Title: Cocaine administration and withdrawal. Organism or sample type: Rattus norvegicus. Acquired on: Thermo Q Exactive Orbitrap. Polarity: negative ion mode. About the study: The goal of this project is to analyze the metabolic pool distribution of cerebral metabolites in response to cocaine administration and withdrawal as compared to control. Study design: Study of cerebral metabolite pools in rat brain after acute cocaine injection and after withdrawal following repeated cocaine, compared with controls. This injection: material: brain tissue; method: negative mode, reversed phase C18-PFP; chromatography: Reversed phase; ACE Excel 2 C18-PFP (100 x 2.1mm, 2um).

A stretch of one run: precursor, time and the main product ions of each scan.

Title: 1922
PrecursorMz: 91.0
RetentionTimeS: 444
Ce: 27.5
ions:
  58.9: 569
  71.0: 675
  88.9: 236
  90.9: 9999

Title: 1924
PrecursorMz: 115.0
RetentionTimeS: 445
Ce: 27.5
ions:
  71.1: 88
  97.0: 193
  115.0: 9999

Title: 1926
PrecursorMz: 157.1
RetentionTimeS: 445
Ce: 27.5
ions:
  70.9: 122
  79.0: 59
  85.1: 59
  95.0: 107
  98.1: 75
  99.0: 148
  111.4: 116
  112.9: 650
  125.1: 76
  128.1: 63
  129.0: 59
  139.1: 627
  157.1: 9999

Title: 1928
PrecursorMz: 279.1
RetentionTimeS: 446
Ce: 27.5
ions:
  163.3: 902
  179.3: 2739
  193.1: 1224
  207.1: 2065
  215.8: 1081
  217.4: 2113
  219.2: 807
  221.3: 2047
  222.9: 1534
  233.2: 2834
  235.1: 7201
  236.0: 914
  248.4: 1846
  257.2: 5229
  258.1: 720
  260.1: 8310
  260.9: 9999
  262.1: 3203
  263.1: 2065
  269.6: 5019
  270.4: 3156
  277.6: 976

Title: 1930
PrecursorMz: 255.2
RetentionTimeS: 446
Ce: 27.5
ions:
  192.4: 254
  195.0: 971
  211.1: 4199
  212.3: 786
  225.2: 329
  233.3: 263
  236.9: 9999
  238.2: 649
  245.6: 1435
  246.5: 923
  255.2: 3235

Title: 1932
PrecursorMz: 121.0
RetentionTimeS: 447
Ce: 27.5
ions:
  76.9: 649
  92.8: 118
  120.9: 9999

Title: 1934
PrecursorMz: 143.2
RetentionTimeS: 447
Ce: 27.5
ions:
  71.0: 71
  97.1: 259
  99.0: 707
  100.1: 85
  111.1: 111
  125.1: 293
  143.1: 9999

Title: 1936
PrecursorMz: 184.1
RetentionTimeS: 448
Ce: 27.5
ions:
  57.0: 794
  69.0: 441
  89.0: 893
  93.1: 350
  96.9: 517
  101.0: 1159
  109.1: 1421
  110.9: 501
  122.8: 244
  125.0: 304
  126.1: 272
  138.0: 264
  139.1: 9999
  140.4: 1109
  141.1: 1099
  143.1: 445
  150.8: 409
  155.0: 415
  163.1: 387
  165.1: 5488
  166.1: 2502
  167.0: 2221

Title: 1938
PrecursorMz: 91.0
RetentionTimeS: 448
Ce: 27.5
ions:
  58.9: 710
  71.0: 597
  88.9: 178
  90.9: 9999

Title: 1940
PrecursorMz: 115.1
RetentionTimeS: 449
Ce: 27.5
ions:
  70.9: 142
  96.9: 161
  114.9: 9999

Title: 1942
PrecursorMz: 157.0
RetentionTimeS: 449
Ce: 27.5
ions:
  58.9: 52
  70.9: 67
  101.0: 217
  111.1: 229
  113.0: 912
  138.1: 144
  139.0: 493
  157.0: 9999

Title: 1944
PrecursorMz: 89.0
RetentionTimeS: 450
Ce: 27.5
ions:
  59.0: 64
  89.0: 9999
